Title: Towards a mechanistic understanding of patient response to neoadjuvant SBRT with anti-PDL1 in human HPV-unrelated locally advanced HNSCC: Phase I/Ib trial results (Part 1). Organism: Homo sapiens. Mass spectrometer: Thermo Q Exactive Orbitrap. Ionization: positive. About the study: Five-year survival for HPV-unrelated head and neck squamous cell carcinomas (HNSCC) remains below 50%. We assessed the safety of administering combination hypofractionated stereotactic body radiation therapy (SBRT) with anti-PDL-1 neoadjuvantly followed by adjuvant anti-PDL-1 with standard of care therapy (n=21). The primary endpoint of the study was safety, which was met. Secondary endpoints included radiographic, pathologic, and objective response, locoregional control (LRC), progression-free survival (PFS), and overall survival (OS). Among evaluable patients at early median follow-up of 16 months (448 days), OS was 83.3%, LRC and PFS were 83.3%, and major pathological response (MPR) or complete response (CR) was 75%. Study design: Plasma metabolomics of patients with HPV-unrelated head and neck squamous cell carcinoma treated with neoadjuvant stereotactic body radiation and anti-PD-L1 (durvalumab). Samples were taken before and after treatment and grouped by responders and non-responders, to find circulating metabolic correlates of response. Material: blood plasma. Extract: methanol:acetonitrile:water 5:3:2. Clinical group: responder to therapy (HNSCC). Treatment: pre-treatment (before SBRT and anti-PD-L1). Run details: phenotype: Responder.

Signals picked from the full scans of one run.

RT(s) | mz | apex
220 | 355.069 | 8.0e4
220 | 116.071 | 8.0e4
220 | 109.040 | 7.9e4
220 | 73.053 | 7.9e4
220 | 190.109 | 7.8e4
220 | 126.055 | 7.7e4
220 | 139.050 | 7.5e4
220 | 165.090 | 6.1e4
220 | 79.042 | 6.0e4
220 | 162.066 | 5.8e4
220 | 166.061 | 5.6e4
220 | 109.064 | 5.4e4
220 | 232.119 | 5.2e4
220 | 520.139 | 5.2e4
220 | 594.158 | 4.7e4
220 | 86.037 | 4.5e4
220 | 225.098 | 4.5e4
220 | 227.104 | 4.2e4
220 | 279.159 | 4.1e4
220 | 149.090 | 4.0e4
220 | 147.079 | 3.8e4
220 | 167.101 | 3.7e4
220 | 136.082 | 3.7e4
220 | 322.077 | 3.6e4
220 | 155.101 | 3.5e4
220 | 202.072 | 3.4e4
220 | 180.113 | 3.3e4
220 | 595.135 | 3.2e4
220 | 135.075 | 3.2e4
220 | 668.176 | 3.2e4
220 | 154.086 | 3.1e4
220 | 611.167 | 3.0e4
220 | 257.114 | 2.9e4
220 | 203.112 | 2.5e4
220 | 148.050 | 2.5e4
220 | 127.074 | 2.3e4
220 | 171.066 | 2.2e4
220 | 106.053 | 2.2e4
220 | 142.050 | 2.1e4
220 | 150.077 | 2.1e4
220 | 199.098 | 2.0e4
220 | 164.101 | 2.2e5
220 | 150.090 | 1.1e5
220 | 205.108 | 8.4e4
220 | 593.157 | 7.5e4
220 | 142.110 | 4.8e4
220 | 207.124 | 4.5e4
220 | 283.263 | 3.7e4
220 | 447.117 | 3.5e4
220 | 271.226 | 3.3e4
220 | 114.068 | 3.0e4
220 | 538.149 | 1.7e4
220 | 125.084 | 5.3e4
220 | 176.101 | 3.3e4
220 | 221.140 | 2.0e4
221 | 476.328 | 4.5e4
221 | 217.120 | 2.2e4
221 | 769.554 | 1.9e4
221 | 429.088 | 1.8e4
221 | 176.093 | 1.1e5
221 | 667.175 | 5.1e4
221 | 97.060 | 3.1e4
221 | 281.247 | 2.2e4
221 | 218.103 | 2.4e5
221 | 177.077 | 2.2e5
221 | 200.093 | 2.2e5
221 | 190.071 | 1.2e5
221 | 181.072 | 1.1e5
221 | 162.090 | 8.4e4
221 | 180.090 | 5.7e4
221 | 204.124 | 5.6e4
221 | 165.983 | 5.4e4
221 | 178.991 | 5.4e4
221 | 83.040 | 4.3e4
221 | 189.077 | 4.1e4
221 | 215.104 | 3.9e4
221 | 245.114 | 3.9e4
221 | 216.088 | 3.9e4
221 | 231.099 | 3.6e4
221 | 118.065 | 3.5e4
221 | 243.099 | 3.4e4
221 | 154.990 | 3.2e4
221 | 125.059 | 2.8e4
221 | 124.059 | 2.7e4
221 | 114.079 | 2.6e4
221 | 198.077 | 2.5e4
221 | 256.263 | 2.1e4
221 | 217.096 | 2.1e4
221 | 206.140 | 1.8e4
221 | 255.135 | 1.8e4
222 | 96.069 | 2.9e5
222 | 107.061 | 2.8e5
222 | 101.067 | 2.4e5
222 | 135.067 | 2.4e5
222 | 111.056 | 2.3e5
222 | 126.066 | 2.3e5
222 | 150.066 | 2.2e5
222 | 202.109 | 2.0e5
222 | 147.066 | 2.0e5
222 | 100.059 | 1.9e5
222 | 97.064 | 1.9e5
222 | 123.067 | 1.8e5
222 | 191.093 | 1.6e5
222 | 193.108 | 1.6e5
222 | 150.103 | 1.6e5
222 | 86.061 | 1.4e5
222 | 188.093 | 1.4e5
222 | 173.082 | 1.2e5
222 | 159.067 | 1.1e5
222 | 195.088 | 1.1e5
222 | 132.056 | 1.1e5
222 | 146.071 | 9.9e4
222 | 163.061 | 9.8e4
222 | 204.088 | 9.6e4
222 | 121.076 | 9.0e4
222 | 174.077 | 8.7e4
222 | 137.071 | 8.7e4
222 | 119.061 | 8.6e4
222 | 138.995 | 7.9e4
222 | 181.108 | 7.1e4
222 | 186.077 | 7.0e4
222 | 96.064 | 6.8e4
222 | 162.077 | 6.8e4
222 | 187.098 | 6.7e4
222 | 214.109 | 6.5e4
222 | 108.069 | 6.2e4
222 | 189.113 | 6.1e4
222 | 139.087 | 5.9e4
222 | 106.040 | 5.9e4
222 | 162.102 | 5.7e4
222 | 169.977 | 5.6e4
222 | 224.012 | 5.1e4
222 | 178.097 | 4.8e4
222 | 199.988 | 4.6e4
222 | 229.120 | 4.6e4
222 | 110.084 | 4.5e4
222 | 230.103 | 4.2e4
222 | 203.093 | 4.1e4
222 | 137.987 | 4.0e4
222 | 97.053 | 4.0e4
222 | 212.093 | 3.9e4
222 | 185.082 | 3.8e4
222 | 158.071 | 3.5e4
222 | 94.041 | 3.4e4
222 | 213.088 | 2.9e4
222 | 239.104 | 2.9e4
222 | 189.101 | 2.9e4
222 | 231.135 | 2.7e4
222 | 222.098 | 2.7e4
222 | 138.055 | 2.6e4
222 | 234.098 | 2.6e4
222 | 172.087 | 2.5e4
222 | 141.959 | 2.4e4
222 | 118.040 | 2.3e4
222 | 157.097 | 2.2e4
222 | 201.113 | 2.2e4
222 | 205.096 | 2.1e4
222 | 119.048 | 1.8e4
222 | 163.074 | 1.7e4
222 | 133.051 | 7.5e4
222 | 133.076 | 3.6e4
222 | 122.084 | 2.6e4
222 | 146.059 | 2.5e4
222 | 110.080 | 2.0e4
222 | 140.058 | 6.0e4
222 | 158.154 | 2.2e4
222 | 99.045 | 2.1e4
222 | 95.057 | 1.7e4
223 | 97.053 | 3.1e4
223 | 84.068 | 2.7e4
223 | 84.069 | 2.3e4
223 | 169.145 | 1.9e4
223 | 181.085 | 1.6e4
223 | 83.487 | 3.3e4
223 | 197.067 | 2.8e4
223 | 259.130 | 2.0e4
223 | 85.029 | 1.8e4
223 | 148.070 | 1.5e4
223 | 113.060 | 4.6e4
223 | 264.090 | 3.6e4
223 | 269.211 | 2.2e4
223 | 209.103 | 1.9e4
223 | 123.069 | 1.8e4
223 | 154.134 | 1.5e4
223 | 206.067 | 1.3e4
224 | 103.087 | 1.4e4
224 | 104.071 | 1.6e4
225 | 126.103 | 1.9e5
225 | 338.341 | 3.7e4
225 | 555.176 | 1.7e4
225 | 268.263 | 1.6e4
225 | 783.067 | 1.1e4
226 | 840.525 | 3.1e4
226 | 750.542 | 1.6e4
227 | 80.949 | 2.2e5
227 | 389.973 | 2.1e5
227 | 88.113 | 2.1e5
227 | 158.964 | 2.0e5
227 | 146.118 | 1.4e5
227 | 768.551 | 1.1e5
